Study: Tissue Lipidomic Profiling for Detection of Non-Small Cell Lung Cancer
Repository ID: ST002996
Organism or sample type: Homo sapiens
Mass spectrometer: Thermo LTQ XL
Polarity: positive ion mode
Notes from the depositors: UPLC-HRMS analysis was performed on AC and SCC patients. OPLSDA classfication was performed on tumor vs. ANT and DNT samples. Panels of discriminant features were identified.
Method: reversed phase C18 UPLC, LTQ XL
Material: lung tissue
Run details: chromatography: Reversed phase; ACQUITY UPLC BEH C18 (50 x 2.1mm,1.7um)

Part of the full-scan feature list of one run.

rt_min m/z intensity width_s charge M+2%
15.87 668.615 3.3e3 7 - -
15.87 199.992 3.2e3 15 - -
15.87 174.112 2.2e3 10 - -
15.87 356.352 1.7e3 8 - -
15.89 153.102 2.9e3 13 - -
15.89 422.301 2.6e3 18 - -
15.89 620.536 2.2e3 6 - -
15.89 615.580 2.1e3 8 - -
15.89 72.055 2.1e3 13 - -
15.89 315.754 2.0e3 7 - -
15.89 408.333 1.8e3 10 - -
15.91 59.049 5.8e4 9 - -
15.91 116.143 4.1e4 104 - -
15.91 634.646 2.1e4 8 1 -
15.91 197.201 9.5e3 7 - -
15.91 83.046 5.6e3 20 - -
15.91 607.562 4.9e3 5 - -
15.91 332.152 4.9e3 17 - -
15.91 429.774 3.4e3 7 - -
15.91 111.055 3.2e3 9 - -
15.91 608.640 3.0e3 6 - -
15.91 382.331 2.7e3 22 - -
15.91 618.872 2.6e3 7 - -
15.91 663.527 2.2e3 5 - -
15.91 180.159 2.2e3 11 - -
15.91 673.571 2.1e3 6 - -
15.92 608.630 3.7e3 9 - -
15.92 195.124 3.3e3 26 - -
15.92 166.086 2.9e3 34 - -
15.92 680.486 1.9e3 5 - -
15.94 635.659 4.5e3 13 - -
15.94 318.303 1.7e3 4 - -
15.96 384.336 6.1e3 49 - -
15.96 178.158 4.1e3 46 - -
15.97 676.667 4.5e3 5 - -
15.97 408.339 2.2e3 11 - -
15.99 85.058 2.6e4 52 - -
15.99 374.362 2.8e3 14 - -
15.99 219.141 2.7e3 17 - -
15.99 680.476 2.0e3 23 - -
15.99 53.537 2.0e3 8 - -
16.01 59.049 6.4e4 5 - -
16.01 197.203 9.9e3 14 - -
16.01 225.150 6.6e3 12 - -
16.01 199.135 6.1e3 13 - -
16.01 676.656 4.6e3 9 1 -
16.01 434.322 3.2e3 16 - -
16.01 522.594 2.5e3 32 - -
16.01 246.169 1.8e3 21 - -
16.03 672.625 6.1e4 7 1 8
16.03 79.075 5.8e4 26 - -
16.03 72.295 1.5e4 5 - -
16.03 633.631 5.0e3 6 - -
16.03 180.080 3.1e3 28 - -
16.03 217.106 2.7e3 25 - -
16.03 393.289 2.5e3 26 - -
16.03 268.103 2.5e3 49 - -
16.03 158.117 2.4e3 16 - -
16.04 121.120 1.7e4 6 - -
16.04 632.630 7.4e3 8 - -
16.04 76.039 6.8e3 6 - -
16.04 103.109 5.9e3 11 - -
16.04 178.160 3.7e3 12 - -
16.04 632.642 3.2e3 8 - -
16.04 137.045 2.0e3 11 - -
16.04 128.070 2.0e3 19 - -
16.04 229.179 1.8e3 10 - -
16.06 149.023 5.5e3 6 - -
16.06 103.122 3.6e3 16 - -
16.06 356.319 3.0e3 7 - -
16.06 176.108 2.0e3 13 - -
16.08 59.049 5.7e4 4 - -
16.08 256.175 1.8e3 28 - -
16.08 234.135 1.8e3 10 - -
16.08 197.285 1.7e3 32 - -
16.09 966.960 3.0e3 6 - -
16.09 618.858 2.5e3 8 - -
16.09 796.533 1.7e3 10 - -
16.11 413.264 1.0e4 57 - -
16.11 647.565 6.8e3 14 - -
16.11 197.199 6.5e3 6 - -
16.11 406.337 4.0e3 6 - -
16.11 258.172 2.4e3 18 - -
16.11 315.122 2.4e3 30 - -
16.11 104.070 2.0e3 17 - -
16.13 302.308 2.5e3 19 - -
16.15 59.049 5.5e4 5 - -
16.15 279.166 3.9e3 21 - -
16.15 130.086 3.7e3 20 - -
16.15 241.741 1.7e3 6 - -
16.15 87.080 1.7e3 24 - -
16.16 652.656 6.9e3 9 1 -
16.16 199.992 3.9e3 19 - -
16.16 429.760 3.3e3 7 - -
16.16 674.638 3.0e3 11 1 -
16.16 72.080 2.6e3 16 - -
16.16 218.211 1.9e3 5 - -
16.16 326.272 1.8e3 11 - -
16.16 189.101 1.7e3 9 - -
16.18 652.668 4.7e3 7 - -
16.18 126.054 2.6e3 46 - -
16.18 160.180 1.8e3 21 - -
16.18 422.307 1.8e3 13 - -
16.18 111.055 1.7e3 6 - -
16.18 61.028 1.7e3 9 - -
16.20 121.120 1.6e4 10 - -
16.20 100.111 4.1e3 37 - -
16.20 144.102 2.5e3 13 - -
16.21 90.976 5.0e3 8 - -
16.21 434.327 2.7e3 26 - -
16.21 199.143 2.3e3 26 - -
16.21 213.066 1.9e3 22 - -
16.21 350.270 1.7e3 11 - -
16.21 166.086 1.7e3 22 - -
16.23 429.752 3.2e3 4 - -
16.23 384.331 2.4e3 27 - -
16.23 241.737 2.1e3 4 - -
16.25 384.371 2.2e3 23 - -
16.27 205.076 2.7e3 15 - -
16.27 151.097 2.4e3 29 - -
16.27 246.242 2.3e3 14 - -
16.28 444.402 2.2e3 7 - -
16.28 74.096 2.0e3 26 - -
16.28 339.337 1.7e3 16 - -
16.30 138.056 5.2e3 20 - -
16.30 966.928 2.5e3 7 - -
16.30 255.195 1.7e3 13 - -
16.32 294.941 3.0e3 60 - -
16.34 96.044 4.2e3 18 - -
16.34 636.661 3.4e3 8 - -
16.34 174.129 3.3e3 25 - -
16.34 123.089 2.7e3 28 - -
16.34 153.101 2.5e3 21 - -
16.34 197.123 1.8e3 32 - -
16.35 197.206 6.5e3 7 - -
16.37 301.140 1.7e4 60 - -
16.37 407.336 1.4e4 55 1 -
16.37 413.270 8.2e3 10 1 -
16.37 384.368 2.6e3 31 - -
16.37 204.122 2.4e3 14 - -
16.37 121.974 1.9e3 7 - -
16.37 282.282 1.8e3 16 - -
16.37 738.654 1.8e3 4 - -
16.39 356.319 1.8e3 15 - -
16.39 132.065 1.7e3 11 - -
16.39 241.725 1.7e3 9 - -
16.41 384.359 7.1e3 41 - -
16.41 111.055 2.4e3 13 - -
16.41 393.293 2.3e3 17 - -
16.41 102.094 2.1e3 15 - -
16.41 186.148 2.0e3 48 - -
16.41 125.071 1.8e3 9 - -
16.41 183.103 1.8e3 8 - -
16.41 53.784 1.7e3 10 - -
16.42 197.205 8.0e3 21 - -
16.42 152.071 5.6e3 18 - -
16.42 90.976 4.7e3 49 - -
16.42 197.130 4.1e3 19 - -
16.42 132.103 2.8e3 17 - -
16.42 350.270 2.4e3 6 - -
16.42 382.330 2.3e3 19 - -
16.42 197.119 2.3e3 18 - -
16.42 178.160 2.2e3 15 - -
16.42 192.138 2.0e3 18 - -
16.42 362.930 2.0e3 10 - -
16.42 678.674 1.8e3 7 - -
16.44 136.062 6.4e3 4 - -
16.44 338.331 4.0e3 11 - -
16.44 391.273 2.3e3 25 - -
16.44 384.330 2.3e3 13 - -
16.44 1229.707 2.0e3 9 - -
16.44 134.081 1.8e3 14 - -
16.46 189.100 2.3e3 8 - -
16.46 280.096 1.8e3 7 - -
16.49 73.064 4.5e3 6 - -
16.49 279.168 3.7e3 11 - -
16.49 362.924 3.1e3 54 - -
16.49 522.595 2.1e3 22 - -
16.49 764.681 2.1e3 11 - -
16.49 96.047 2.0e3 8 - -
16.49 315.722 1.8e3 23 - -
16.51 86.096 3.4e3 24 - -
16.51 149.023 3.2e3 13 - -
16.51 117.102 3.1e3 53 - -
16.51 172.134 2.3e3 9 - -
16.51 277.909 2.0e3 13 - -
16.53 122.080 2.5e3 19 - -
16.54 880.714 2.1e4 6 1 20
16.54 391.293 4.8e3 9 - -
16.54 100.112 4.6e3 13 - -
16.54 120.044 3.3e3 10 - -
16.54 885.669 3.2e3 11 1 -
16.54 393.289 3.1e3 21 - -
16.54 228.167 2.6e3 59 - -
16.54 778.692 2.4e3 9 - -
16.54 796.537 2.1e3 25 - -
16.54 277.128 1.9e3 12 - -
16.56 242.177 6.2e3 15 - -
16.56 199.136 6.0e3 41 - -
16.56 187.128 2.9e3 35 - -
16.56 302.143 2.6e3 64 - -
16.58 199.138 5.8e3 22 - -
16.58 135.002 3.9e3 25 - -
16.58 443.400 3.6e3 63 - -
16.58 281.165 2.4e3 33 - -
16.58 116.070 2.1e3 26 - -
16.58 102.133 2.0e3 32 - -
16.58 216.159 1.7e3 21 - -
16.60 79.075 6.5e4 16 - -
16.60 350.270 2.6e3 26 - -
16.60 104.070 2.2e3 14 - -
16.60 90.091 2.1e3 15 - -
16.60 842.720 1.8e3 11 - -
16.61 290.199 5.0e3 8 - -
16.61 429.732 3.2e3 23 - -
16.61 843.723 1.7e3 10 - -
16.63 217.106 2.6e3 29 - -
16.63 422.301 2.4e3 10 - -
16.63 296.257 1.8e3 6 - -
16.65 171.150 3.8e4 4 - -
16.65 124.094 8.1e3 10 - -
16.65 146.080 4.8e3 24 - -
16.65 149.022 4.5e3 11 - -
16.65 212.151 2.3e3 8 - -
16.65 170.117 2.2e3 17 - -
16.65 197.282 2.1e3 16 - -
16.65 219.141 1.8e3 9 - -
16.65 200.128 1.8e3 63 - -
16.66 80.947 9.6e3 40 - -
16.66 197.201 9.4e3 9 - -
16.66 966.894 2.7e3 22 - -
16.66 195.124 2.5e3 8 - -
16.66 72.080 2.4e3 14 - -
16.66 1229.757 1.9e3 8 - -
16.66 291.199 1.9e3 28 - -
16.66 356.319 1.8e3 11 - -
16.66 279.095 1.8e3 5 - -
16.66 336.325 1.8e3 6 - -
16.68 59.049 6.9e4 13 - -
16.68 121.119 1.3e4 6 - -
16.68 338.330 3.3e3 9 - -
16.68 868.737 2.2e3 12 - -
16.68 167.012 2.2e3 31 - -
16.68 360.365 1.8e3 11 - -
16.70 766.688 5.3e3 11 1 -
16.70 694.612 2.6e3 12 - -
16.70 384.365 2.5e3 7 - -
16.70 194.117 2.5e3 56 - -
16.70 771.647 1.9e3 10 - -
16.72 197.206 8.0e3 4 - -
16.72 174.937 3.0e3 15 - -
16.72 174.129 2.5e3 33 - -
16.72 172.152 2.5e3 38 - -
16.73 792.703 7.2e3 11 1 -
16.73 170.067 3.4e3 70 - -
16.73 797.662 2.7e3 7 - -
16.73 132.065 2.5e3 14 - -
16.73 754.691 2.4e3 9 - -
16.73 414.270 2.4e3 23 - -
16.73 680.478 2.3e3 5 - -
16.75 132.103 4.5e3 18 - -
16.75 766.699 4.3e3 11 - -
16.75 894.751 3.3e3 14 - -
16.75 220.039 2.2e3 66 - -
16.75 279.925 1.9e3 10 - -
16.75 68.756 1.7e3 8 - -
16.77 59.049 7.0e4 3 - -
16.77 104.070 2.1e3 29 - -
16.77 160.181 1.9e3 19 - -
16.77 204.122 1.7e3 10 - -
16.78 844.743 3.1e3 9 - -
16.78 192.138 2.0e3 9 - -
16.80 60.044 3.8e4 6 - -
16.80 818.720 6.0e3 11 1 -
16.80 780.715 3.8e3 10 1 -
16.80 966.875 2.7e3 8 - -
16.80 111.055 2.4e3 13 - -
16.80 160.096 1.9e3 8 - -
16.82 176.106 4.8e3 30 - -
16.82 197.119 3.0e3 15 - -
16.82 151.097 2.7e3 29 - -
16.82 429.403 2.2e3 19 - -
16.82 186.148 2.1e3 17 - -
16.82 231.118 2.0e3 17 - -
16.83 59.049 7.6e4 6 - -
16.83 780.704 5.7e3 10 1 -
16.83 116.081 2.6e3 23 - -
16.83 107.966 2.2e3 50 - -
16.83 218.211 1.9e3 9 - -
16.85 920.768 7.1e3 8 1 -
16.85 188.127 2.2e3 42 - -
16.87 136.061 1.3e4 14 - -
16.87 280.165 9.2e3 53 - -
16.87 197.202 8.8e3 6 - -
16.87 806.721 3.4e3 16 1 -
16.87 153.102 2.9e3 13 - -
16.87 211.087 2.1e3 9 - -
16.87 414.272 1.7e3 7 - -
16.89 79.075 7.2e4 14 - -
16.89 241.143 2.5e3 15 - -
16.89 121.108 2.1e3 16 - -
16.90 844.735 8.6e3 8 1 -
16.90 90.976 4.9e3 11 - -
16.90 845.738 4.5e3 14 - -
16.90 374.361 1.9e3 32 - -
16.92 59.049 7.1e4 4 - -
16.92 121.120 2.2e4 8 - -
16.92 384.361 6.6e3 30 - -
16.92 384.338 6.6e3 71 - -
16.92 807.731 3.4e3 9 - -
16.92 302.308 3.4e3 25 - -
16.92 116.106 3.3e3 7 - -
16.92 164.092 2.4e3 10 - -
16.92 197.027 1.8e3 14 - -
16.94 85.058 2.4e4 83 - -
16.94 618.790 3.1e3 13 - -
16.94 187.127 3.1e3 12 - -
16.94 126.054 2.9e3 16 - -
16.94 227.083 2.6e3 24 - -
16.94 124.075 1.9e3 6 - -
16.95 227.164 1.8e4 50 1 -
16.95 870.753 1.0e4 11 1 -
16.95 61.064 6.8e3 9 - -
16.95 279.155 5.1e3 12 - -
16.95 279.165 4.1e3 9 - -
16.95 714.625 3.4e3 5 - -
16.95 715.627 2.9e3 4 - -
16.95 875.708 2.9e3 6 1 -
16.95 180.159 2.5e3 41 - -
16.95 268.103 2.4e3 8 - -
16.95 78.928 1.8e3 7 - -
16.97 78.091 6.3e4 5 - -
16.97 946.782 7.4e3 10 1 -
16.97 218.141 7.1e3 17 - -
16.97 199.147 6.1e3 8 - -
16.97 60.080 5.4e3 6 - -
16.97 769.709 4.0e3 11 - -
16.97 339.348 2.4e3 46 - -
16.99 871.767 6.0e3 12 - -
16.99 768.713 4.3e3 9 - -
16.99 246.242 3.1e3 40 - -
16.99 680.477 2.2e3 13 - -
16.99 96.088 1.8e3 23 - -
17.00 116.143 4.8e4 83 - -
17.00 896.766 1.3e4 13 1 -
17.00 799.675 4.9e3 10 1 -
17.00 338.328 3.9e3 10 - -
17.00 966.832 3.6e3 7 - -
17.00 318.299 3.3e3 21 - -
17.00 123.126 3.2e3 5 - -
17.00 123.089 3.1e3 47 - -
17.00 166.086 1.9e3 26 - -
17.00 1142.281 1.7e3 8 - -
17.02 768.702 6.5e3 9 - -
17.02 174.128 5.9e3 5 - -
17.02 825.691 5.3e3 8 - -
17.02 360.366 2.1e3 8 - -
17.02 260.185 2.0e3 26 - -
17.04 820.737 3.0e4 9 1 16
17.04 794.721 2.3e4 10 1 16
17.04 795.723 1.4e4 9 1 -
17.04 197.207 1.2e4 5 - -
17.04 132.103 4.0e3 13 - -
17.04 195.124 3.3e3 10 - -
17.04 128.070 2.1e3 8 - -
17.04 137.045 2.1e3 14 - -
17.05 59.049 8.6e4 14 - -
17.05 846.752 2.6e4 9 1 -
17.05 877.722 3.7e3 4 - -
17.05 972.799 3.0e3 9 - -
17.05 122.080 2.1e3 27 - -
17.05 524.548 1.8e3 8 - -
17.07 69.044 4.4e4 66 - -
17.07 948.797 8.4e3 13 1 -
17.07 72.080 2.7e3 19 - -
17.07 138.091 2.0e3 14 - -
17.09 922.783 1.1e4 10 1 21
17.09 199.145 7.6e3 13 - -
17.09 966.840 3.4e3 7 - -
17.09 360.361 3.1e3 32 - -
17.09 241.715 2.4e3 24 - -
17.09 422.301 2.1e3 17 - -
17.10 103.114 5.2e3 8 - -
17.10 199.150 4.5e3 19 - -
17.10 782.719 3.5e3 13 - -
17.10 279.093 2.6e3 11 - -
17.10 428.334 2.4e3 11 - -
17.12 79.075 8.6e4 14 - -
17.12 690.624 1.6e4 8 1 -
17.12 131.081 4.2e3 17 - -
17.12 294.942 3.5e3 8 - -
17.12 618.776 3.4e3 14 - -
17.12 135.003 3.0e3 11 - -
17.12 217.107 2.4e3 7 - -
17.12 408.335 2.4e3 20 - -
17.13 205.086 2.8e4 8 - -
17.13 690.616 2.2e4 7 1 -
17.13 268.103 2.8e3 11 - -
17.13 393.290 2.7e3 22 - -
17.13 434.322 2.5e3 8 - -
